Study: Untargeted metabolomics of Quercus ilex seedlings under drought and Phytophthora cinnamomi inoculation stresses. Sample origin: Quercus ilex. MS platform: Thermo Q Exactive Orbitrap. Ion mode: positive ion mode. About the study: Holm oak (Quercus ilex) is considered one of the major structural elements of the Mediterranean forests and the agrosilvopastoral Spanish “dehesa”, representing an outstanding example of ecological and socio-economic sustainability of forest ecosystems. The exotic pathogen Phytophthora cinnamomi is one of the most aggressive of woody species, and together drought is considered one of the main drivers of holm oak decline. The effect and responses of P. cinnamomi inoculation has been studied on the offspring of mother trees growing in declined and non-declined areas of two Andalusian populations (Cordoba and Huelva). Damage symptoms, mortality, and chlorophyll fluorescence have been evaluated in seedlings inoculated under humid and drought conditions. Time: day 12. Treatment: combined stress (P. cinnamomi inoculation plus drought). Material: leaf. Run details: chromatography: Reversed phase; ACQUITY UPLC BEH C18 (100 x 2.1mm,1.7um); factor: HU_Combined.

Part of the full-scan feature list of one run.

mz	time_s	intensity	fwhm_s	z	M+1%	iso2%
360.346	633	3.0e6	2	1	24	-
651.552	633	2.2e6	2	1	33	-
325.234	633	1.6e6	2	-	-	-
353.244	633	6.7e6	3	1	20	6
439.356	633	4.6e6	2	1	36	-
441.372	633	9.7e6	2	1	33	6
423.361	633	2.6e6	2	1	35	-
541.334	634	4.1e6	2	1	32	24
337.307	634	8.3e6	2	1	23	-
441.281	634	5.2e6	4	1	21	-
467.349	634	1.5e6	2	1	30	-
515.318	634	2.8e6	2	1	25	-
339.250	635	3.4e6	2	1	18	-
301.201	635	5.4e6	2	1	24	12
363.184	635	4.5e6	2	1	18	-
279.231	635	2.8e6	2	1	18	-
391.182	635	2.2e6	2	1	28	-
333.150	635	2.2e6	2	1	21	97
385.166	635	1.9e6	2	1	25	-
349.204	635	1.5e6	2	-	-	-
256.263	636	1.4e7	2	1	17	-
393.239	636	4.5e6	2	1	24	-
301.213	636	3.9e6	2	1	19	-
522.355	636	3.1e6	2	1	32	-
372.310	636	2.5e6	2	-	-	-
544.336	636	2.2e6	2	1	22	-
439.236	636	2.0e6	2	1	29	-
280.654	636	1.7e6	2	-	-	-
104.107	636	6.2e6	2	1	5	-
497.359	637	3.4e6	3	1	32	-
328.261	638	1.1e7	4	1	22	-
351.250	638	1.1e7	2	1	18	-
306.279	638	2.9e6	2	1	25	-
311.255	638	2.6e6	3	1	20	-
322.271	638	2.4e6	2	1	18	-
439.356	638	8.1e6	4	1	34	-
479.349	638	5.4e6	7	-	-	-
541.334	638	5.2e6	2	1	36	-
399.307	638	3.5e6	3	1	26	-
467.297	638	2.8e6	4	-	-	-
487.360	638	2.6e6	3	-	-	-
359.255	638	1.5e6	2	-	-	-
191.179	639	2.6e6	4	1	13	-
90.976	639	1.1e7	7	-	-	-
207.174	639	3.4e6	3	1	15	-
340.215	639	1.1e7	2	1	18	-
294.219	639	4.9e6	2	1	28	7
511.519	639	3.8e6	2	1	37	-
372.241	639	1.6e6	2	-	-	-
365.266	639	2.2e6	3	1	24	-
149.023	640	4.4e6	21	-	-	-
736.620	640	2.2e6	2	1	48	-
335.255	640	2.2e6	3	1	26	-
457.367	640	2.3e6	2	1	28	-
458.398	640	1.5e6	3	1	29	-
441.372	640	1.0e7	2	1	35	4
423.361	640	7.8e6	2	1	33	-
543.335	640	6.6e6	2	1	38	7
480.352	640	1.8e6	5	-	-	-
549.352	640	1.6e6	2	1	36	-
90.976	641	1.1e7	2	-	-	-
220.934	641	2.8e6	15	-	-	-
125.986	641	8.8e6	3	-	-	-
325.271	641	5.1e6	3	1	20	-
200.983	641	4.1e6	103	-	-	-
545.401	642	1.9e6	3	1	32	-
408.367	642	1.7e6	3	-	-	-
369.297	642	1.1e7	3	1	24	-
413.323	642	1.0e7	3	1	25	-
457.349	642	7.8e6	3	1	26	-
501.375	642	3.9e6	3	1	26	-
152.947	642	2.1e6	42	-	-	-
348.286	642	1.9e6	2	-	-	-
184.973	642	1.9e6	41	-	-	-
216.999	642	1.6e6	71	-	-	-
90.976	642	1.2e7	3	-	-	-
74.096	642	8.9e6	61	-	-	-
268.263	643	5.9e6	2	1	15	-
290.245	643	5.3e6	2	1	20	-
327.336	643	6.2e6	3	1	27	-
350.253	643	5.4e6	3	1	24	-
382.203	643	4.1e6	3	1	22	63
341.352	643	3.8e6	3	1	30	-
582.412	643	2.3e6	3	1	43	-
502.205	643	2.0e6	3	-	-	-
392.194	643	1.4e6	3	-	-	-
320.234	644	1.3e7	4	1	20	9
441.888	644	9.0e6	2	2	54	-
647.502	644	7.1e6	2	1	44	12
434.218	644	4.9e6	3	1	20	-
440.235	644	4.6e6	3	1	27	-
76.064	644	4.1e6	3	-	-	-
70.568	644	3.3e6	2	-	-	-
582.523	644	2.9e6	2	2	78	-
361.234	644	2.1e6	2	-	-	-
928.773	644	1.8e6	2	1	62	-
723.160	644	1.7e6	1	-	-	-
73.239	644	1.7e6	2	-	-	-
631.524	644	1.5e6	2	-	-	-
247.242	644	4.6e6	2	1	22	-
313.320	644	4.1e6	3	1	24	-
382.279	644	3.8e6	3	1	31	-
325.321	644	2.6e6	2	-	-	-
390.197	644	2.3e6	3	-	-	-
418.202	644	1.9e6	3	-	-	-
79.075	644	2.9e6	6	-	-	-
485.359	645	3.0e6	2	1	27	-
634.537	645	4.4e6	2	1	38	9
495.380	645	1.6e6	3	1	29	-
379.281	646	1.3e7	2	1	24	4
415.236	646	5.1e6	2	1	24	-
331.284	646	2.7e6	2	1	22	-
421.253	646	1.9e6	2	-	-	-
348.310	646	1.8e6	2	-	-	-
313.273	646	1.5e6	2	-	-	-
369.239	646	2.5e6	2	1	26	-
449.338	646	2.1e6	2	1	36	-
573.532	646	1.8e6	2	1	38	-
505.253	646	1.6e6	3	1	27	-
354.231	646	1.6e6	2	-	-	-
496.294	647	1.6e6	2	1	28	-
90.976	648	1.3e7	2	-	-	-
466.534	648	2.0e6	2	1	29	-
319.194	648	2.5e6	2	-	-	-
325.211	648	1.7e6	2	-	-	-
90.976	649	1.3e7	2	-	-	-
330.276	649	1.3e7	2	1	22	-
395.255	649	6.2e6	2	1	22	6
441.251	649	4.9e6	2	1	24	-
308.294	649	4.3e6	2	1	22	-
357.299	649	4.1e6	2	1	23	-
457.349	649	3.0e6	2	1	26	10
374.326	649	3.0e6	2	1	24	-
501.375	649	2.2e6	2	1	26	-
447.268	649	1.9e6	2	1	28	-
339.289	649	1.6e6	2	-	-	-
369.297	650	4.1e6	2	1	23	-
325.271	650	3.8e6	2	1	20	-
413.323	650	3.4e6	2	1	25	-
292.261	650	4.1e6	2	-	-	-
270.279	650	2.6e6	2	1	23	-
408.308	651	1.8e6	2	1	25	-
365.302	651	1.4e6	3	1	22	-
483.380	651	2.1e6	2	1	34	-
367.281	652	2.0e6	3	1	24	-
185.042	652	3.3e6	147	-	-	-
162.991	653	2.0e6	27	-	-	-
318.276	653	1.1e7	2	1	21	-
296.294	653	3.9e6	2	1	19	-
323.255	654	2.7e6	2	1	17	-
337.307	654	1.8e6	2	1	22	-
495.380	654	2.4e6	2	1	38	-
408.308	655	2.9e6	2	1	24	-
494.565	655	1.3e7	2	1	39	7
367.281	656	3.3e6	2	1	21	-
975.563	656	1.7e6	2	1	61	26
411.361	656	1.5e6	2	1	36	-
306.276	657	2.2e6	3	1	18	-
335.291	657	3.9e6	2	1	17	-
349.271	657	1.4e6	2	1	29	-
503.370	658	1.8e6	3	1	33	-
625.587	658	2.1e6	2	1	38	-
341.199	658	2.0e6	2	-	-	-
327.220	658	3.9e6	2	1	17	-
350.302	658	2.8e6	2	1	26	-
481.349	658	2.6e6	2	1	30	-
437.323	658	2.4e6	2	1	24	-
525.375	658	1.7e6	2	1	30	-
508.581	659	1.5e6	2	1	35	-
467.243	660	3.1e6	2	1	30	-
284.294	660	6.9e6	2	1	19	-
353.235	661	2.2e6	2	1	18	-
321.210	661	1.6e6	2	-	-	-
367.215	661	1.6e6	2	-	-	-
429.239	662	4.9e6	2	1	25	-
149.023	662	4.1e6	9	1	11	-
450.357	662	2.2e6	2	1	28	-
425.377	662	1.8e6	2	-	-	-
803.542	662	1.7e6	2	1	58	-
391.284	662	1.3e7	2	1	27	-
332.292	662	1.1e7	2	1	21	-
310.310	662	4.0e6	2	1	24	-
162.991	662	1.7e6	1	-	-	-
371.315	663	2.2e6	2	1	29	-
162.991	663	1.8e6	2	-	-	-
381.297	664	1.2e7	2	1	21	-
536.612	665	1.8e6	3	1	44	-
463.354	666	1.4e6	3	1	28	-
481.283	666	2.5e6	2	1	35	-
609.411	669	1.5e6	2	3	94	-
679.547	670	5.0e6	2	1	42	10
628.758	671	1.7e6	3	3	101	-
648.105	674	1.9e6	3	3	78	-
355.251	676	2.3e6	2	1	21	-
419.315	677	3.6e6	7	1	32	-
457.271	678	2.4e6	7	1	28	-
338.341	679	1.8e6	2	1	27	-
360.323	679	6.0e6	2	1	30	-
116.982	681	1.7e6	11	-	-	-
149.007	681	1.4e6	7	-	-	-
